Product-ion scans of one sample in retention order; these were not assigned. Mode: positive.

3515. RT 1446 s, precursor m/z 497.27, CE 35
m/z (Th): 184.74 272.79 303.03 311.28 312.97 317.03 321.51 335.16 337.37 379.21 391.16 432.87 439.15 478.87
relative abundance: 9 5 5 5 24 15 5 18 8 17 7 5 10 100

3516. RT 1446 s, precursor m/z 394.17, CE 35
m/z (Th): 136.98 179.07 196.91 232.19 253.28 275.09 275.95 304.18 349.93 358.93 364.03 375.97 377.14 382.40
relative abundance: 13 34 100 10 13 10 19 25 20 11 17 36 16 11

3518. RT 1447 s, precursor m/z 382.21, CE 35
m/z (Th): 148.98 218.83 235.04 249.20 250.25 252.07 253.08 290.11 294.14 319.88 335.88 346.68 364.05 364.99
relative abundance: 30 11 45 11 18 100 48 12 13 11 14 13 66 25

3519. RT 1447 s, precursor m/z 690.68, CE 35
m/z (Th): 349.08 350.25 438.18 497.27 498.39 501.84 524.03 531.12 615.25
relative abundance: 70 36 31 100 43 36 31 31 53

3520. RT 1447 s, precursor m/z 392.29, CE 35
m/z (Th): 135.02 140.90 142.00 149.04 149.96 167.04 230.14 251.09 252.04 261.53 280.01 374.26 382.58 383.34
relative abundance: 16 37 21 100 49 40 13 30 50 12 24 57 22 24

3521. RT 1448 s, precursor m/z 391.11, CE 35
m/z (Th): 134.96 140.95 149.03 166.86 193.02 211.09 229.20 233.10 251.07 260.39 279.06 373.24 382.10
relative abundance: 41 67 86 15 4 20 17 5 100 8 20 82 7

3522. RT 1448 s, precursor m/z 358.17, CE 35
m/z (Th): 151.07 196.13 312.91 314.17 340.35
relative abundance: 100 6 16 6 81

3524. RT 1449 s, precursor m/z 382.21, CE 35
m/z (Th): 167.01 220.08 233.54 234.35 249.29 252.11 253.11 272.88 323.03 329.17 337.25 338.30 364.01 364.97
relative abundance: 17 25 16 17 27 100 26 29 17 19 20 25 46 17

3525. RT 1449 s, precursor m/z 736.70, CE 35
m/z (Th): 311.98 454.11 469.06 511.98 516.14 603.43 616.03 618.34 638.32 673.79
relative abundance: 48 46 97 86 100 94 39 70 95 63

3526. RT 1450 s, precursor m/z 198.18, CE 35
m/z (Th): 66.96 69.00 78.98 81.00 82.94 93.04 94.98 96.97 100.05 107.06 111.01 113.97 121.13 180.03
relative abundance: 27 53 26 42 96 47 56 100 30 50 30 38 64 61

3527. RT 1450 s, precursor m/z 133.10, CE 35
m/z (Th): 86.92
relative abundance: 100

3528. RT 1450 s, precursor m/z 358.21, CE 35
m/z (Th): 151.09 312.36 313.00 314.28 340.45
relative abundance: 100 9 12 4 77

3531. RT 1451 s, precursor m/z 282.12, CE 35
m/z (Th): 173.88 199.84 221.15 222.10 223.16 236.12 245.33 250.97 252.07 254.09 262.98 264.20 265.85 267.01
relative abundance: 16 100 85 63 20 43 25 28 47 25 16 61 100 15

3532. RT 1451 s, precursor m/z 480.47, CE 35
m/z (Th): 183.01 247.11 300.08 304.24 305.26 310.14 332.25 346.23 362.05 363.23 376.21 434.07 462.17 463.39
relative abundance: 53 50 44 39 38 38 38 36 73 69 42 59 100 36

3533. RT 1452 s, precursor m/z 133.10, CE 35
m/z (Th): 86.93
relative abundance: 100

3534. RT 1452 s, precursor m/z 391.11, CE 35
m/z (Th): 140.95 148.93 166.86 193.03 211.08 229.00 251.09 278.94 373.07
relative abundance: 6 19 4 5 20 15 11 6 100

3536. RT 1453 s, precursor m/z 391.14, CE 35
m/z (Th): 148.99 192.92 211.12 229.13 251.12 373.24
relative abundance: 15 5 22 13 6 100

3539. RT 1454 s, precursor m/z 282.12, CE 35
m/z (Th): 200.11 202.98 221.07 222.01 223.01 235.93 237.16 251.26 252.07 254.07 264.20 265.01 266.10 273.19
relative abundance: 80 28 100 30 28 20 21 22 44 21 32 19 57 46

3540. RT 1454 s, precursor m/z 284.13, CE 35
m/z (Th): 83.01 95.08 104.93 109.11 123.20 135.04 167.12 239.13 247.32 248.79 265.37 266.17 266.94 270.19
relative abundance: 7 11 9 7 8 10 8 11 28 100 22 36 17 42

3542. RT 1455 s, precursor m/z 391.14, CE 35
m/z (Th): 149.01 193.08 210.98 229.03 373.16
relative abundance: 13 5 19 14 100

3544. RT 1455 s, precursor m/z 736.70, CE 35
m/z (Th): 313.26 456.39 604.22 605.56 606.59 666.72 717.75
relative abundance: 60 25 64 100 50 62 63

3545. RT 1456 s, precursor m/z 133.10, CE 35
m/z (Th): 86.95
relative abundance: 100

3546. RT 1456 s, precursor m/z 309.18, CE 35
m/z (Th): 126.86 131.08 132.99 177.08 263.09 291.12 300.54
relative abundance: 5 5 7 100 11 41 5

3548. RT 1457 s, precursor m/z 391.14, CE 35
m/z (Th): 149.00 193.08 211.11 229.01 373.09
relative abundance: 12 5 18 14 100

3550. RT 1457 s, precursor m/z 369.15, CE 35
m/z (Th): 133.14 170.99 189.16 207.12 221.00 237.03 268.57 296.34 297.10 305.29 326.63 327.26 333.35 351.06
relative abundance: 76 17 30 76 10 23 14 12 20 11 26 61 18 100

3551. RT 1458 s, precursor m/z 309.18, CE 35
m/z (Th): 131.06 133.14 177.02 263.10 291.01
relative abundance: 4 8 100 6 34

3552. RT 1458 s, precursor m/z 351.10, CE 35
m/z (Th): 188.97 233.10 279.16 307.15 309.15 319.00 333.12
relative abundance: 9 4 100 4 4 25 85

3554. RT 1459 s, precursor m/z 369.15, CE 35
m/z (Th): 133.03 171.05 180.98 189.14 207.09 237.12 281.26 296.83 311.06 323.08 325.30 327.15 333.39 351.10
relative abundance: 100 25 12 38 59 14 9 12 10 15 10 36 16 58

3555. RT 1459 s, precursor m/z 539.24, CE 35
m/z (Th): 177.18 209.10 227.07 283.12 295.10 341.11 359.13 376.82 377.49 402.95 440.91 503.24 521.19 523.22
relative abundance: 13 37 100 14 60 20 26 40 15 11 18 26 25 13

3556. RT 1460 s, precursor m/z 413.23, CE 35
m/z (Th): 133.11 232.96 246.79 251.23 265.18 271.02 279.61 281.12 283.17 295.10 301.25 337.27 377.00 395.11
relative abundance: 100 5 5 15 11 5 9 42 42 8 9 26 12 84

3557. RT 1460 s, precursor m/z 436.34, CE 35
m/z (Th): 274.04 390.84 418.40
relative abundance: 5 100 8

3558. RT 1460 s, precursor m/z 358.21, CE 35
m/z (Th): 150.97 312.74 340.32
relative abundance: 100 14 55

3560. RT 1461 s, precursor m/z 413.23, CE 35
m/z (Th): 133.10 231.36 233.11 251.24 281.09 283.20 294.94 301.11 337.36 369.35 370.36 377.11 394.92 395.55
relative abundance: 100 5 16 16 36 42 6 12 5 11 10 8 46 16

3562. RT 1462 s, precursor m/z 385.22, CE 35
m/z (Th): 133.04 265.09 327.51 338.89 367.13 376.99
relative abundance: 100 8 4 4 19 4

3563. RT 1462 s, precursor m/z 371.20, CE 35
m/z (Th): 128.80 133.02 146.97 177.09 209.04 238.86 283.16 309.27 313.69 353.20 361.82
relative abundance: 5 100 14 6 60 20 4 8 5 22 5

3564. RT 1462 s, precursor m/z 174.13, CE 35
m/z (Th): 59.93 83.99 95.90 96.95 113.25 114.04 126.05 128.20 130.09 132.04 138.03 146.06 152.97 155.97
relative abundance: 25 18 10 20 12 100 7 12 6 17 9 10 11 40

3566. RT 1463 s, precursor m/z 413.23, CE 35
m/z (Th): 133.00 201.15 233.01 250.92 262.93 265.14 281.07 283.11 337.17 365.06 377.04 388.75 394.55 395.24
relative abundance: 100 10 24 16 12 22 47 45 7 6 6 7 7 76

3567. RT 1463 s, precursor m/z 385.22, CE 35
m/z (Th): 132.98 237.05 367.08
relative abundance: 100 10 11

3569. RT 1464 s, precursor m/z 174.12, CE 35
m/z (Th): 59.81 83.93 96.05 96.98 114.02 114.83 125.91 128.01 131.98 137.98 145.28 146.10 153.04 156.05
relative abundance: 38 27 20 46 100 15 14 27 28 15 23 25 16 82

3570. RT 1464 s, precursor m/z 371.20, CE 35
m/z (Th): 133.07 147.00 183.16 208.99 239.18 353.20
relative abundance: 100 7 5 34 6 4

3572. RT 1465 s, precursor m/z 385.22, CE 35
m/z (Th): 133.09 252.96 367.21
relative abundance: 100 5 8

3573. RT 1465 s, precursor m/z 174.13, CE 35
m/z (Th): 59.96 83.93 95.95 97.00 113.99 114.82 115.86 117.82 128.10 132.08 142.09 146.04 153.15 156.06
relative abundance: 20 17 18 12 100 7 7 16 11 31 6 12 6 57

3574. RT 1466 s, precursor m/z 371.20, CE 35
m/z (Th): 133.07 146.96 208.99 238.96 255.10 325.33 327.31 353.15
relative abundance: 100 9 23 22 5 4 5 20

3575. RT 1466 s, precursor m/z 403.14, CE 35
m/z (Th): 133.15 204.98 218.95 229.09 240.45 241.14 251.04 314.78 340.45 341.65 359.18 361.15 384.37 385.22
relative abundance: 24 23 82 22 18 90 16 15 100 27 18 14 23 92

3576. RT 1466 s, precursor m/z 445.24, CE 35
m/z (Th): 151.03 312.94 401.25
relative abundance: 100 35 19

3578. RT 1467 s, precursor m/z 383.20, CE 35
m/z (Th): 133.05 235.02 251.18 253.13 365.18
relative abundance: 100 4 5 17 9

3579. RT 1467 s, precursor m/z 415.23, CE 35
m/z (Th): 132.99 253.03 282.99 339.13 396.77
relative abundance: 100 30 8 7 7

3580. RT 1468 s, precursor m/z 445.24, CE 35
m/z (Th): 133.01 151.04 312.96 401.27 427.06
relative abundance: 5 100 45 14 4

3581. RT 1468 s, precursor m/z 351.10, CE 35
m/z (Th): 188.99 227.06 251.11 257.31 279.11 291.35 304.94 307.21 315.25 319.02 323.31 333.23
relative abundance: 12 4 5 8 25 5 8 10 14 24 4 100

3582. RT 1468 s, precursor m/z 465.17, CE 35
m/z (Th): 170.99 315.09 333.12 447.26
relative abundance: 6 8 100 8

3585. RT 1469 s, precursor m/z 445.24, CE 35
m/z (Th): 150.99 312.23 312.94 401.14
relative abundance: 100 8 42 13

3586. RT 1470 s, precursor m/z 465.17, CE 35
m/z (Th): 171.02 315.16 333.17 447.18
relative abundance: 5 8 100 9

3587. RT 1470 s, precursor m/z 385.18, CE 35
m/z (Th): 132.95
relative abundance: 100

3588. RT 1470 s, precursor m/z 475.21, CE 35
m/z (Th): 180.93 258.89 260.99 271.04 288.91 294.98 307.28 312.95 325.04 342.93 345.16 359.16 457.27 459.28
relative abundance: 71 21 13 51 24 65 13 67 66 98 16 22 100 23

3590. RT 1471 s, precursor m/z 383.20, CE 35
m/z (Th): 133.01 253.16
relative abundance: 100 5

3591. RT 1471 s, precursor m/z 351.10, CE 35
m/z (Th): 189.06 225.20 256.03 257.16 279.12 305.01 307.19 315.26 319.04 323.06 333.19
relative abundance: 8 5 5 26 10 5 12 10 27 6 100

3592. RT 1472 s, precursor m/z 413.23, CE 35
m/z (Th): 133.08 147.00 253.04 283.19 339.07 368.59 396.50 397.24
relative abundance: 100 8 30 4 8 6 6 9

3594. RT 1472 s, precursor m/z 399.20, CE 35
m/z (Th): 133.07 203.12 219.20 237.04 381.28
relative abundance: 100 5 5 9 9

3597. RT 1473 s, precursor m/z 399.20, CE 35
m/z (Th): 133.04 237.15 380.97
relative abundance: 100 8 8

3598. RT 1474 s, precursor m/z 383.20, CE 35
m/z (Th): 132.97 134.04 367.27
relative abundance: 100 4 5

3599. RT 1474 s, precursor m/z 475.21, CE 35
m/z (Th): 181.11 220.84 261.21 276.53 294.51 312.75 324.62 342.97 344.42 410.73 416.17 455.13 457.18 466.85
relative abundance: 37 11 12 8 20 100 14 37 14 8 10 10 47 10

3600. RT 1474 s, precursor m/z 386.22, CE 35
m/z (Th): 133.02 134.01 224.05 236.96 259.06 314.38 340.57 368.45 369.38
relative abundance: 100 54 5 5 10 6 11 7 5

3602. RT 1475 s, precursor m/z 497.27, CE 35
m/z (Th): 148.87 167.05 236.84 294.37 316.58 320.95 335.28 346.95 365.18 368.90 453.09 460.98 478.45 479.08
relative abundance: 8 21 36 4 6 15 8 10 7 6 6 4 36 100

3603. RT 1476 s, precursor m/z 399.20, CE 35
m/z (Th): 133.07 381.10
relative abundance: 100 6

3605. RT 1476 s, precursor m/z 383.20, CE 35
m/z (Th): 133.01 134.03 367.10
relative abundance: 100 5 8

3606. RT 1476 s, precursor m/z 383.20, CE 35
m/z (Th): 132.21 133.03 134.04
relative abundance: 11 100 65

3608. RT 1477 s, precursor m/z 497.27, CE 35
m/z (Th): 149.06 166.97 236.82 320.98 368.94 479.02
relative abundance: 6 11 15 6 8 100

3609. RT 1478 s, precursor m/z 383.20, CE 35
m/z (Th): 133.00 134.10 366.16
relative abundance: 100 68 5

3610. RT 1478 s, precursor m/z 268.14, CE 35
m/z (Th): 88.87 136.07 223.06 226.17 226.93 231.89 232.94 250.23 251.07 268.20
relative abundance: 52 6 4 4 4 7 21 100 69 6

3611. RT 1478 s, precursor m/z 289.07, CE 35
m/z (Th): 122.95 127.07 149.12 157.08 160.97 163.21 166.99 179.05 242.92 247.23 261.11 267.99 270.09 271.11
relative abundance: 24 18 31 94 12 13 30 11 19 22 11 19 21 100

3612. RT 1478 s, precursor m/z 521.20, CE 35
m/z (Th): 193.00 236.93 262.87 322.78 323.96 340.87 342.29 359.09 389.40 402.06 403.30 467.35 475.12 503.17
relative abundance: 19 23 21 33 71 32 34 78 45 19 43 30 37 100

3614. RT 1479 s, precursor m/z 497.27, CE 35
m/z (Th): 149.01 167.10 236.82 316.84 321.07 335.33 346.73 364.80 369.01 379.06 479.05
relative abundance: 6 6 18 5 15 6 8 7 9 8 100

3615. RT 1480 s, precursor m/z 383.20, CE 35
m/z (Th): 131.85 133.01 134.08 366.05
relative abundance: 7 100 66 8

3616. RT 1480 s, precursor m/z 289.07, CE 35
m/z (Th): 126.92 149.05 156.98 163.03 171.23 179.10 215.15 229.05 243.07 244.68 253.11 261.28 270.31 271.17
relative abundance: 17 26 57 16 22 12 14 24 29 25 20 17 49 100

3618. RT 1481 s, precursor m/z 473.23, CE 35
m/z (Th): 175.14 179.01 249.13 259.12 265.31 294.64 310.97 325.04 339.32 340.57 355.16 357.45 427.07 455.11
relative abundance: 12 22 15 10 24 15 23 15 12 27 11 13 14 100

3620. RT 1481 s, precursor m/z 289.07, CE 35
m/z (Th): 126.75 156.95 161.19 166.93 171.00 174.89 205.18 217.14 229.16 242.95 244.97 253.00 270.38 271.02
relative abundance: 9 38 8 13 8 9 12 9 13 13 8 8 28 100

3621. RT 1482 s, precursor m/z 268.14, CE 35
m/z (Th): 88.96 136.53 165.91 203.82 208.07 226.91 232.57 233.19 249.13 249.89 250.74 251.89 259.10
relative abundance: 66 4 4 5 6 4 26 11 5 64 100 7 6

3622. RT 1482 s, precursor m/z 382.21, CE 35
m/z (Th): 132.04 149.03 248.33 249.31 252.14 278.08 300.34 320.22 337.59 341.15 357.93 364.01 364.96 373.12
relative abundance: 44 23 36 31 33 23 45 22 22 41 32 100 25 83

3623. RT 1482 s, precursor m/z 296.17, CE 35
m/z (Th): 116.86 131.04 218.94 237.20 238.07 240.16 249.92 251.06 252.21 255.08 260.33 268.22 278.03 279.10
relative abundance: 16 10 16 14 9 8 8 45 8 16 10 14 100 35

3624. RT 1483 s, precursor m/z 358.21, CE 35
m/z (Th): 151.04 312.93 340.32
relative abundance: 100 18 26

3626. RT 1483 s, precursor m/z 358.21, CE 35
m/z (Th): 150.99 312.36 313.02 340.32
relative abundance: 100 5 14 28

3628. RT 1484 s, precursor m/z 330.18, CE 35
m/z (Th): 151.07 168.05 286.24 312.34 313.05
relative abundance: 15 6 4 100 32

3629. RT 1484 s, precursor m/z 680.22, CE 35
m/z (Th): 254.91 280.83 286.94 298.75 305.26 307.25 340.45 364.67 365.39 454.79 472.41 512.61 644.54 662.72
relative abundance: 25 33 18 24 15 58 29 93 23 35 100 23 46 47

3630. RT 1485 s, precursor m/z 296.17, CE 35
m/z (Th): 117.03 131.00 133.02 134.14 147.96 170.32 200.37 205.17 234.51 250.07 251.19 278.15 279.14 286.90
relative abundance: 7 7 8 5 6 5 5 5 7 20 17 100 28 9

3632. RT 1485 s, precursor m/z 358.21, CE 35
m/z (Th): 150.96 312.95 340.38
relative abundance: 100 17 14

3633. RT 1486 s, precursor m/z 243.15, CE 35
m/z (Th): 84.95 129.08 145.06 165.03 169.07 197.07 215.18 225.10
relative abundance: 22 31 15 10 5 100 5 46

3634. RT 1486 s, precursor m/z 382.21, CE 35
m/z (Th): 131.98 167.04 178.36 232.80 249.16 250.20 251.87 253.12 280.21 308.85 336.11 346.86 354.78 364.06
relative abundance: 66 79 59 44 76 70 44 52 69 49 93 100 63 84

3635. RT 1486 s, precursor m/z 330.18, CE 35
m/z (Th): 151.01 312.60
relative abundance: 15 100

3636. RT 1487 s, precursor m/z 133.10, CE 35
m/z (Th): 86.96
relative abundance: 100

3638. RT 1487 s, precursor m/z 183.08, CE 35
m/z (Th): 137.02 147.01 164.94
relative abundance: 20 12 100

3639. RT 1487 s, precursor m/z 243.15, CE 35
m/z (Th): 84.89 129.12 144.92 164.96 169.04 197.10 215.11 224.98
relative abundance: 21 30 15 10 4 100 5 44

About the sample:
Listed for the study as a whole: Petroselinum crispum, blank sample
Instrument: LTQ-FT (Thermo Fisher Scientific)
This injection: tissue: shoot; treatment: greenhouse grown, 15N labeled; cultivar: Paramount
Project: LC-MS analysis of parsley
Accession: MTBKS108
